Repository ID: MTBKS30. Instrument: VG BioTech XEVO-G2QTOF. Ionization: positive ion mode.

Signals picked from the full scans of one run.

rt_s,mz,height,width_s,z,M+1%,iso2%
241,688.254,6.6e2,2,-,-,-
241,534.277,5.9e2,1,-,-,-
241,551.247,5.3e2,2,-,-,-
241,583.157,9.7e2,3,-,-,-
241,249.114,1.6e3,3,1,19,-
241,163.039,1.0e3,6,-,-,-
241,857.349,5.5e2,2,-,-,-
242,571.211,6.1e2,1,-,-,-
242,606.267,7.4e2,1,-,-,-
242,417.153,4.6e2,1,-,-,-
242,372.211,6.9e2,1,-,-,-
242,303.050,5.5e2,1,-,-,-
242,330.130,5.3e2,2,-,-,-
242,571.219,4.8e2,1,-,-,-
242,207.066,7.2e2,3,-,-,-
242,632.230,5.2e2,1,-,-,-
242,839.325,4.5e2,2,-,-,-
242,572.277,7.8e2,1,-,-,-
242,839.302,4.8e2,1,-,-,-
242,780.255,1.2e3,2,-,-,-
242,576.266,4.9e2,1,-,-,-
242,287.056,4.6e2,2,-,-,-
242,499.193,4.7e2,2,-,-,-
243,221.154,4.8e2,2,-,-,-
243,781.271,4.6e2,1,-,-,-
243,503.254,1.3e3,1,1,38,-
243,967.360,5.2e2,1,-,-,-
243,781.257,4.5e2,2,-,-,-
243,682.226,4.5e2,2,-,-,-
243,684.270,5.6e2,2,-,-,-
243,503.248,1.4e3,2,-,-,-
243,572.272,1.2e3,3,-,-,-
243,447.198,4.5e2,1,-,-,-
244,630.202,9.6e2,2,1,36,-
244,241.145,9.3e2,2,-,-,-
244,205.122,9.0e2,3,-,-,-
244,517.187,7.6e2,2,-,-,-
244,178.131,6.9e2,2,-,-,-
244,227.165,9.0e2,3,-,-,-
244,135.117,7.5e2,3,-,-,-
244,196.141,1.3e3,3,-,-,-
244,761.260,8.5e2,3,-,-,-
244,448.251,4.7e2,1,-,-,-
244,448.257,6.2e2,2,-,-,-
244,163.037,5.2e2,1,-,-,-
244,572.258,7.7e2,1,-,-,-
244,503.244,7.9e2,1,-,-,-
244,441.153,1.2e3,2,-,-,-
244,241.141,9.4e2,1,1,18,-
244,301.033,7.4e2,2,-,-,-
245,181.087,1.2e3,2,-,-,-
245,1009.485,7.0e2,1,-,-,-
245,289.070,5.4e2,1,-,-,-
245,301.037,7.4e2,2,-,-,-
245,572.268,1.2e3,2,-,-,-
245,182.190,1.1e3,4,-,-,-
245,226.180,1.1e3,3,-,-,-
245,175.148,7.5e2,4,-,-,-
245,588.263,1.6e3,3,-,-,-
245,622.270,5.7e2,3,-,-,-
245,285.630,1.3e3,3,2,43,-
245,271.632,1.2e3,3,-,-,-
245,315.142,7.1e2,1,-,-,-
245,852.287,4.5e2,2,-,-,-
245,951.375,6.9e2,1,-,-,-
245,196.145,6.4e2,1,-,-,-
245,994.467,5.1e2,1,1,72,-
245,503.250,5.8e2,0,-,-,-
245,571.211,1.1e3,1,-,-,-
245,1070.387,7.0e2,1,-,-,-
245,1081.461,6.4e2,1,-,-,-
246,1009.460,1.1e3,1,-,-,-
246,609.283,7.9e2,3,-,-,-
246,982.377,5.7e2,1,-,-,-
246,427.172,4.9e2,1,-,-,-
246,289.059,5.8e2,1,-,-,-
246,1140.512,5.5e2,1,-,-,-
246,121.101,4.7e2,1,-,-,-
246,1082.457,4.5e2,1,-,-,-
246,1054.373,8.7e2,2,-,-,-
246,427.178,4.8e2,2,-,-,-
246,535.275,7.6e2,2,-,-,-
246,373.222,8.4e2,2,-,-,-
246,572.219,7.5e2,3,-,-,-
246,1140.543,1.1e3,2,-,-,-
246,193.157,8.6e2,2,-,-,-
246,1055.380,6.0e2,1,1,34,-
246,534.266,1.3e3,3,-,-,-
246,251.139,8.6e2,10,1,20,-
246,134.104,8.6e2,3,-,-,-
246,573.221,5.5e2,1,-,-,-
246,353.199,5.5e2,1,1,36,-
246,289.063,5.1e2,3,-,-,-
247,173.132,1.0e3,3,1,22,-
247,983.385,5.9e2,1,-,-,-
247,778.240,5.2e2,1,-,-,-
247,447.092,6.8e2,5,-,-,-
247,353.196,7.6e2,1,-,-,-
247,579.322,8.7e2,2,-,-,-
247,450.057,4.7e2,2,-,-,-
